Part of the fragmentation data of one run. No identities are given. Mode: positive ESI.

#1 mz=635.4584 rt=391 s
373.2260 [999]
355.2151 [974]
635.4597 [852]
321.2393 [514]
337.1033 [423]
356.2219 [245]
337.2110 [198]
335.2213 [90]
374.2361 [70]
217.1100 [57]
274.0784 [57]
236.1000 [56]
633.3499 [54]
321.2981 [52]

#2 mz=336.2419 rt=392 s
182.9324 [999]
333.0300 [877]
324.7159 [780]
253.1252 [731]
269.0939 [731]
77.0225 [707]
264.1580 [585]
332.2205 [585]
148.9615 [487]
215.9896 [487]
146.0851 [463]
326.1282 [463]
331.1997 [463]
214.9567 [439]

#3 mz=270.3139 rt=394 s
85.0992 [999]
246.1554 [809]
248.1547 [603]
200.1992 [482]
97.1038 [465]
228.0199 [465]
193.9683 [413]
138.9955 [396]
173.1290 [396]
242.9432 [379]
203.0034 [362]
82.9472 [345]
243.0742 [345]
136.9320 [310]

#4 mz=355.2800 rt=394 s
355.2796 [999]
321.6899 [113]
220.0430 [101]
97.0683 [95]
189.0030 [92]
331.3021 [92]
215.9883 [86]
85.0274 [80]
254.2454 [74]
256.9089 [74]
239.9853 [70]
294.2225 [70]
353.2650 [70]
116.9208 [67]

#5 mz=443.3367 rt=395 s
443.3358 [999]
165.0910 [128]
155.0157 [125]
297.1518 [102]
141.0197 [92]
317.2039 [85]
401.2197 [80]
162.0007 [78]
270.0439 [76]
339.2054 [73]
173.0151 [71]
265.2762 [71]
283.2499 [71]
441.3749 [69]

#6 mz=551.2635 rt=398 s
551.2667 [999]
523.2721 [254]
548.3832 [125]
422.2076 [106]
393.2089 [104]
548.3035 [104]
421.2109 [95]
435.2407 [89]
495.2866 [83]
478.2303 [76]
408.2255 [74]
447.2031 [74]
225.1433 [72]
314.8604 [72]

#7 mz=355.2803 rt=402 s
355.2815 [999]
331.2887 [155]
245.2173 [122]
184.0650 [119]
97.1030 [113]
137.0734 [113]
81.0733 [110]
149.1283 [110]
161.1369 [110]
337.2669 [106]
338.3439 [106]
263.2341 [100]
111.0854 [97]
131.0887 [87]

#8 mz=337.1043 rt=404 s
337.1008 [999]
294.1872 [108]
203.0560 [105]
242.2369 [88]
222.0905 [85]
264.2672 [73]
200.9455 [70]
331.0721 [58]
268.9667 [53]
283.1408 [50]
302.9504 [50]
267.0912 [47]

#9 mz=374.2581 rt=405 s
374.2592 [999]
337.2044 [468]
149.0103 [113]
131.0011 [87]
355.2126 [87]
263.2400 [62]
197.1167 [60]
95.0871 [50]
167.0222 [48]
162.1339 [47]
339.2142 [42]
165.1323 [37]
223.0986 [36]
245.2241 [35]

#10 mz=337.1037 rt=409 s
337.1032 [999]
335.1877 [71]
335.2390 [49]
123.0939 [46]
125.0229 [43]
194.1837 [39]
209.1745 [37]
80.9520 [34]
219.1684 [33]
320.0128 [33]
283.0910 [30]
311.2788 [29]
211.0294 [28]
172.0906 [27]

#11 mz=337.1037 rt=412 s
337.1055 [999]
125.0233 [120]
111.1280 [101]
309.8645 [79]
187.0056 [76]
191.0910 [73]
335.2861 [70]
139.0112 [57]
234.2158 [57]
307.3071 [54]
277.2089 [51]

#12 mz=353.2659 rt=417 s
353.2661 [999]
331.2997 [120]
184.0792 [69]
210.9576 [55]
77.0076 [49]
175.0380 [49]
107.0880 [46]
302.2168 [45]
87.0294 [43]
295.1489 [43]
351.2628 [39]
244.8751 [38]
191.9922 [35]
192.9890 [35]

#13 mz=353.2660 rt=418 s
353.2685 [999]
331.3014 [222]
351.3095 [117]
184.0674 [110]
349.3187 [85]
170.1106 [80]
85.1060 [75]
313.2902 [71]
127.9499 [69]
205.1214 [69]
79.0248 [66]
289.1599 [66]
97.0670 [62]
351.2545 [55]

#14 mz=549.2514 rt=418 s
549.2498 [999]
521.2581 [214]
493.2675 [114]
421.2394 [107]
433.1987 [93]
434.2036 [88]
449.2766 [84]
522.2642 [82]
433.2533 [81]
420.2363 [74]
449.2446 [72]
443.2673 [70]
461.1899 [70]
420.2177 [67]

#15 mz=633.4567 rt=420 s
633.4614 [999]
264.2672 [118]
362.9343 [91]
161.0262 [81]
156.0333 [70]
623.3611 [70]
453.1070 [64]
142.9400 [58]
274.0858 [54]
337.1032 [54]
613.0684 [54]
630.6426 [54]
631.9033 [54]
494.5054 [52]

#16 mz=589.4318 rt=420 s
589.4316 [999]
264.2683 [103]
176.1533 [75]
548.4210 [71]
173.9905 [66]
552.9185 [64]
343.1476 [58]
328.1266 [56]
462.2347 [56]
473.2423 [56]
552.4342 [54]
427.4789 [51]
569.3602 [51]
141.0129 [49]

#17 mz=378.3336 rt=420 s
378.3351 [999]
329.2025 [114]
236.2404 [96]
184.0734 [85]
271.2141 [82]
155.0067 [79]
293.1798 [76]
128.9575 [73]
280.2690 [73]
135.0803 [70]
133.0841 [67]
311.1977 [67]
352.2068 [67]
90.9766 [58]

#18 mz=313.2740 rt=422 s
313.2761 [999]
149.0595 [171]
123.1071 [104]
276.0184 [90]
85.1019 [77]
183.0703 [77]
154.1295 [60]
274.1191 [57]

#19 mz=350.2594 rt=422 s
350.2542 [999]
331.2125 [227]
332.2180 [194]
313.2019 [177]
112.0335 [168]
79.0575 [166]
264.2683 [135]
314.2074 [109]
257.2425 [104]
231.1271 [98]
313.2793 [93]
112.1243 [84]
121.0357 [84]
95.0949 [79]

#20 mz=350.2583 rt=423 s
350.2579 [999]
331.2184 [342]
314.2743 [262]
313.2010 [245]
313.2781 [213]
245.1604 [112]
332.2716 [112]
149.0128 [108]
240.2370 [87]
203.1343 [84]
229.1908 [84]
231.1384 [84]
311.1865 [84]
81.0755 [80]

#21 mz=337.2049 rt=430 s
292.2628 [999]
189.0010 [694]
337.2023 [549]
183.0309 [427]
130.9994 [282]
211.0657 [213]
112.0489 [206]
217.0292 [198]
238.1185 [198]
293.2690 [198]
112.9918 [191]
335.2147 [191]
132.9924 [183]
211.0278 [183]

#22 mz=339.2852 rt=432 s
337.1059 [999]
292.2622 [138]
219.1414 [99]
254.8616 [87]
215.0231 [75]
219.8674 [75]
239.9906 [72]
127.0335 [69]
217.0240 [69]
319.0493 [66]
337.0622 [66]
162.9670 [60]
321.2221 [60]
337.2003 [54]

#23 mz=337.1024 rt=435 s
337.1024 [999]
267.0893 [148]
269.1073 [123]
189.0038 [89]
174.9806 [57]
135.1203 [51]
315.1923 [49]
335.1603 [49]
217.0202 [48]
198.9599 [46]
97.1025 [43]
205.9799 [43]
242.0440 [41]
149.0176 [39]

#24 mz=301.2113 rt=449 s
301.2120 [999]
258.2550 [976]
257.2485 [151]
259.2556 [139]
86.1055 [86]
240.2405 [86]
276.2638 [86]
282.2821 [82]
103.0725 [76]
81.0718 [71]
96.0900 [67]
97.0946 [63]
165.1242 [55]
275.2622 [55]

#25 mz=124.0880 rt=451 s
124.0871 [999]
81.0739 [100]
83.0582 [65]

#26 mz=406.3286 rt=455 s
406.3326 [999]
339.2170 [551]
118.0859 [229]
184.0756 [186]
358.2488 [123]
105.0741 [110]
223.1021 [106]
185.0719 [100]
357.2289 [90]
263.0216 [86]
385.2283 [86]
225.1063 [76]
399.1838 [76]
365.1751 [73]

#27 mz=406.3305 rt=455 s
406.3297 [999]
360.3247 [172]
184.0708 [165]
339.2227 [121]
404.3210 [103]
136.1117 [73]
235.1496 [71]
358.2396 [71]
361.3261 [69]
146.9827 [64]
166.0638 [64]
337.1071 [64]
94.0678 [53]
264.2763 [50]

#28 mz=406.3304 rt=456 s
406.3275 [999]
360.3163 [246]
321.2144 [121]
339.2227 [112]
81.0188 [102]
90.9772 [102]
184.0696 [102]
404.3450 [102]
86.1000 [99]
339.0742 [83]
397.0134 [83]
255.9730 [73]
130.9881 [70]
302.1222 [70]

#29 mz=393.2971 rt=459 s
393.2962 [999]
391.3186 [120]
184.0766 [60]
386.8374 [37]
239.2451 [34]
95.0853 [33]
386.2902 [31]
163.0733 [30]
201.0022 [28]
324.8221 [28]
353.2830 [28]
391.1916 [28]
185.0692 [27]
264.2635 [26]

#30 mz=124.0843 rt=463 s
124.0873 [999]
83.0652 [60]
119.9626 [47]
113.9625 [35]

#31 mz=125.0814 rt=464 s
125.0795 [999]
83.0623 [720]
116.9443 [294]

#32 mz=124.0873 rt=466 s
124.0870 [999]
123.0911 [123]
124.1815 [58]

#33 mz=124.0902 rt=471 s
124.0865 [999]
116.9725 [51]
82.0719 [40]
83.0621 [38]
97.0784 [38]
107.0589 [34]

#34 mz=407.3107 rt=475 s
407.3117 [999]
184.0714 [231]
264.2667 [128]
189.1328 [100]
314.0519 [87]
338.1112 [87]
305.2402 [79]
364.2840 [71]
155.9683 [68]
165.0595 [65]
361.3235 [65]
155.0092 [62]
365.0599 [62]
156.0104 [60]

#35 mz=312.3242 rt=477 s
312.3204 [999]
240.2524 [105]
308.8903 [96]
288.8442 [90]
149.0575 [87]
277.8953 [87]
287.9516 [87]
117.9739 [84]
97.1029 [71]
220.9023 [68]
241.1437 [68]
310.3099 [68]
304.8661 [65]
143.1421 [62]

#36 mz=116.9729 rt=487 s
94.9439 [999]
74.9408 [829]
116.9693 [626]
102.9458 [559]
103.9431 [559]
76.9388 [542]

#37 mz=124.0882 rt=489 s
124.0862 [999]
83.0605 [19]

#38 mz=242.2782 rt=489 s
109.0263 [999]
219.9872 [862]
184.8866 [827]
161.1131 [586]

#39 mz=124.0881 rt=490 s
124.0879 [999]
116.9732 [57]
83.0649 [52]
106.9384 [35]

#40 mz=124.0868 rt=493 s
124.0857 [999]
116.9716 [26]

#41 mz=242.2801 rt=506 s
242.2814 [999]
169.8557 [118]
203.0867 [76]
134.0627 [73]
168.1357 [65]
184.8826 [65]
124.0737 [59]

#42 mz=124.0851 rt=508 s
124.0865 [999]
107.0398 [25]
83.0607 [24]
108.0645 [22]

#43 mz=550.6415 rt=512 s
298.3441 [999]
190.9008 [522]
191.8980 [454]
371.2346 [454]
296.3311 [420]
81.0262 [409]
300.2936 [409]
504.6661 [397]
282.2851 [386]
299.3521 [386]
460.6592 [386]
495.1297 [386]
281.2915 [352]
547.7040 [352]

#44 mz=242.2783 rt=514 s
184.8896 [999]
85.1030 [740]
157.8611 [592]
131.0510 [574]
85.0779 [370]
90.9748 [352]
184.8388 [296]

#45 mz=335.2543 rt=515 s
335.2563 [999]
138.1159 [381]
144.1004 [381]
240.9019 [342]
177.0894 [329]
124.0724 [315]
107.9622 [302]
300.8965 [302]
81.0746 [289]
300.2745 [263]
316.1341 [263]
93.0714 [250]
247.1181 [237]
333.0350 [237]

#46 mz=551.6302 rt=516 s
551.6350 [999]
298.3418 [156]
184.8824 [140]
200.0797 [124]
269.8566 [104]
324.2940 [98]
118.0482 [88]
127.1453 [88]
231.1323 [88]
273.1357 [85]
414.7697 [85]
488.3001 [81]
490.8282 [81]
175.1259 [78]

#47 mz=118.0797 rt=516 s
76.9331 [999]
94.9432 [588]

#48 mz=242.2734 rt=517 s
85.1035 [999]
119.0560 [790]
184.8840 [743]
130.9693 [581]
198.0876 [557]
107.9702 [534]
196.0619 [511]
160.9825 [418]

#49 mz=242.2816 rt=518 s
242.2813 [999]
184.8903 [111]
183.0616 [92]
205.1605 [92]
220.9842 [89]
100.9244 [73]
131.0864 [73]
85.1016 [46]

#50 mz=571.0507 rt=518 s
571.0530 [999]
300.2866 [260]
568.5754 [216]
569.5422 [193]
175.1366 [153]
147.1374 [142]
568.3590 [138]
569.4619 [130]
295.1177 [126]
462.1592 [122]
309.2723 [102]
343.7866 [102]
365.0126 [102]
243.9744 [98]

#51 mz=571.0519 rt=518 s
571.0543 [999]
200.9376 [205]
300.2921 [157]
80.9465 [151]
568.5532 [145]
553.5168 [127]
437.9538 [116]
510.0107 [116]
569.4273 [113]
117.0926 [110]
516.5227 [110]
435.1723 [107]
169.0090 [104]
446.7090 [104]

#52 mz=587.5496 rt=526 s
587.5535 [999]
80.9472 [221]
190.9018 [192]
184.8873 [142]
352.8026 [142]
284.8112 [113]
546.6351 [97]
248.8699 [89]
371.2600 [89]
579.8954 [89]
582.0162 [89]
385.2383 [79]
200.9565 [74]
226.9552 [68]

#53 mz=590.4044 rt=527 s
587.5493 [999]
590.4017 [825]
588.5476 [502]
184.8862 [259]
353.7952 [146]
252.8709 [118]
459.3265 [109]
173.1193 [102]
313.2799 [97]
247.8272 [95]
587.4830 [83]
588.8845 [83]
365.2393 [81]
384.7419 [81]

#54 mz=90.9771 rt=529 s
87.9957 [999]

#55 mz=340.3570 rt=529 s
340.3536 [999]
134.9980 [117]
338.3448 [101]
88.0770 [98]
213.2006 [85]
316.0009 [81]
256.1494 [78]
338.1051 [75]
157.0808 [72]
93.0739 [68]
231.2163 [65]
189.8754 [62]
253.8755 [59]
297.2329 [59]

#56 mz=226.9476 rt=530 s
90.9778 [999]
158.9631 [593]
226.9458 [192]
161.9670 [151]
120.9383 [72]
186.9533 [72]
116.9537 [69]
184.2032 [64]
186.9721 [43]
181.9717 [41]

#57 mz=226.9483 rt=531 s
90.9777 [999]
158.9631 [254]
184.9816 [144]
179.9765 [110]
161.9675 [95]
137.9958 [83]
140.9935 [49]
144.9675 [42]

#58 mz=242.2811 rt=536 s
242.2821 [999]
85.1034 [135]
184.8866 [85]
199.1832 [66]
209.1605 [44]
226.1697 [44]
130.9696 [40]
149.1323 [39]
204.9115 [39]
228.8918 [35]

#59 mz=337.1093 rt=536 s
337.1059 [999]
278.8445 [77]
321.3298 [66]
80.9501 [56]
282.0517 [54]
279.8225 [52]
257.1009 [49]
335.2322 [49]
82.9460 [47]
335.0793 [47]
254.1647 [42]

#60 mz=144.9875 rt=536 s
121.9655 [999]
131.9600 [125]
123.9646 [39]
122.9691 [35]
135.9690 [24]
116.9718 [21]
131.9197 [21]
103.9429 [20]
119.9740 [19]
123.9871 [18]
85.0413 [17]
104.0466 [14]
121.9272 [14]

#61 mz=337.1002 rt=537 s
337.1003 [999]
198.9642 [69]
126.0211 [63]
128.8993 [60]
227.0390 [48]
113.0018 [43]
137.0813 [43]
98.0677 [39]
107.9651 [37]
335.3098 [35]
240.2230 [32]
335.1197 [32]

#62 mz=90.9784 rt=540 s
88.0051 [999]
88.1619 [217]
89.0017 [195]
79.9840 [174]

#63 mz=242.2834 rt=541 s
242.2802 [999]
184.8834 [89]
135.9750 [75]
90.9789 [62]
85.1082 [54]

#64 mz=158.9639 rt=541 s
90.9770 [999]
136.9682 [71]
158.9659 [69]
135.9709 [59]

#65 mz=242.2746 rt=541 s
216.1599 [999]
107.9709 [727]
85.1011 [509]
162.0925 [490]
181.1540 [454]
184.8794 [382]
186.1261 [382]
133.9701 [363]

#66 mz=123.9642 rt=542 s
123.9628 [999]
83.0625 [381]
122.0862 [137]
107.0602 [116]
116.9703 [106]
106.0662 [90]

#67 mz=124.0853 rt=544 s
124.0873 [999]
83.0632 [20]
107.0620 [10]

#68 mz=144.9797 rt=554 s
121.9655 [999]
144.9804 [154]
131.9624 [140]
122.9708 [38]
123.9642 [28]
132.9674 [12]
121.8931 [12]
131.9361 [12]
128.0694 [10]

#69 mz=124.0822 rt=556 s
124.0865 [999]
123.0915 [144]
123.9651 [31]
124.0394 [10]
123.9492 [9]

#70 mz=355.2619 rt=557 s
226.9477 [999]
227.9561 [738]
284.8042 [673]
184.8878 [651]
216.9036 [651]
340.0604 [651]
286.8955 [630]
319.1826 [608]
217.9179 [586]
189.1583 [565]
109.1033 [521]
160.9701 [500]
213.1332 [500]
90.9770 [478]

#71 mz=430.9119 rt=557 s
226.9483 [999]
90.9777 [314]
158.9618 [199]
165.0948 [143]
80.9488 [95]
428.3613 [90]
429.1064 [88]
226.9027 [83]
362.9267 [83]
429.3344 [79]
428.2202 [76]
371.1680 [69]
428.2928 [65]
429.3771 [60]

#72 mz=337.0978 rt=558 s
337.1024 [999]
203.8298 [106]
267.0216 [100]
335.2241 [97]
258.1195 [75]
124.0933 [66]
205.1631 [50]
319.1476 [50]

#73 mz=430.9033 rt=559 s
226.9498 [999]
90.9795 [520]
158.9628 [476]
429.2764 [380]
429.3271 [228]
165.0907 [204]
429.1912 [170]
184.8879 [150]
228.9588 [146]
190.9066 [136]
429.3759 [129]
247.0962 [126]
226.8983 [105]
261.1884 [88]

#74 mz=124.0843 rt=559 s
124.0867 [999]
83.0625 [29]

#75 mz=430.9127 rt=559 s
226.9490 [999]
90.9766 [274]
158.9641 [240]
429.2861 [129]
429.3173 [127]
259.8939 [91]
320.8610 [83]
184.8903 [81]
428.9901 [77]
293.9055 [69]
365.0286 [69]
219.1340 [65]
146.9633 [63]
229.0726 [63]

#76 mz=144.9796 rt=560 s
121.9661 [999]
144.9802 [206]
131.9630 [116]
123.9642 [108]
122.9677 [30]
103.9323 [17]
133.9579 [17]
123.8398 [12]
117.9793 [11]

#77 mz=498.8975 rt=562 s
226.9497 [999]
158.9627 [427]
90.9767 [354]
184.8881 [200]
252.8809 [144]
285.8057 [124]
284.8141 [121]
87.0474 [103]
352.7966 [91]
419.7004 [88]
496.8524 [77]
190.0545 [74]
193.0360 [74]
328.9512 [74]

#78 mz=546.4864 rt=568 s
546.4916 [999]
349.7672 [197]
544.5107 [191]
380.9941 [186]
342.7661 [153]
543.5029 [153]
481.2553 [147]
487.3603 [142]
308.9586 [136]
257.0724 [131]
319.2203 [126]
506.9840 [126]
242.9208 [120]
375.1677 [120]

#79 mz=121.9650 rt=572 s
121.9641 [999]
120.0255 [97]

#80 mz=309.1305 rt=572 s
309.1288 [999]
307.1203 [105]
242.8471 [61]
115.0374 [59]
90.9799 [57]
82.9423 [55]
307.1618 [55]
184.8912 [48]
265.1115 [46]
194.9142 [44]
260.8362 [44]
80.9486 [41]
237.0852 [39]
237.1106 [39]

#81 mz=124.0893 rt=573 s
124.0870 [999]
83.0627 [37]
107.0602 [13]
96.0846 [13]

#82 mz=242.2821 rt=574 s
242.2836 [999]
185.0898 [74]
90.9777 [65]
200.9796 [63]
187.1095 [54]
233.8948 [43]
125.9762 [36]
178.1405 [36]
225.1140 [36]

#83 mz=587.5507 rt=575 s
587.5486 [999]
226.9492 [154]
352.9144 [108]
451.1628 [108]
135.1233 [100]
585.9029 [82]
281.0034 [77]
524.0764 [77]
546.9552 [74]
158.9548 [72]
186.9946 [72]
584.7404 [72]
418.9316 [69]
420.8578 [69]

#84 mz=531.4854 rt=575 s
531.4835 [999]
226.9501 [442]
158.9625 [159]
90.9775 [100]
227.9479 [37]
420.8069 [37]
190.8963 [30]
337.8434 [24]
360.9567 [21]
463.1266 [20]
200.9499 [19]
257.0423 [18]
364.7987 [18]
80.9507 [17]

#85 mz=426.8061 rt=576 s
90.9790 [999]
190.8994 [148]
226.9487 [123]
158.9606 [98]
190.9666 [91]
204.9855 [91]
362.9144 [91]
224.0231 [75]
135.1132 [73]
219.2061 [73]
239.1757 [73]
301.0627 [73]
87.9782 [66]
359.2202 [66]

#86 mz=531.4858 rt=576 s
531.4873 [999]
226.9496 [622]
90.9785 [124]
362.9271 [87]
158.9650 [84]
184.8879 [26]
190.9180 [26]
216.9292 [24]
461.0188 [22]
528.4258 [22]
173.0798 [20]
375.0198 [19]
492.9899 [19]
268.9673 [18]

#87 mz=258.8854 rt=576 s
90.9783 [999]
180.8008 [108]
214.9986 [90]
219.1222 [90]
103.0732 [79]
161.0938 [69]
132.0020 [66]
190.9038 [63]
104.0083 [58]

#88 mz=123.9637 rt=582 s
123.9670 [999]
83.0662 [279]
90.8992 [163]

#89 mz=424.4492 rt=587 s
424.4524 [999]
90.9789 [809]
190.9041 [240]
258.8889 [188]
189.0047 [119]
359.2377 [108]
358.9525 [103]
158.9721 [98]
354.9786 [90]
378.9784 [87]
422.2330 [82]
343.1336 [77]
217.9274 [71]
208.9650 [69]

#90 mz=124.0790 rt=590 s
83.0641 [999]
107.0597 [487]
121.9631 [414]

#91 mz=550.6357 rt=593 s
550.6284 [999]
216.9167 [57]
298.3459 [42]
548.6127 [27]
299.3468 [26]
243.9462 [25]
547.3482 [24]
482.9978 [22]
90.9790 [22]
326.1064 [21]
148.9815 [20]
175.9554 [20]
158.9634 [19]
299.0793 [19]

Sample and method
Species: Homo sapiens
Mass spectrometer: impact
Extract: ethanol-water (9:1)
Method: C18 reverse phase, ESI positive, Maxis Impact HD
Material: feces
Time: day 24
Clinical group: healthy
Title: Malawi Legume Study
Accession: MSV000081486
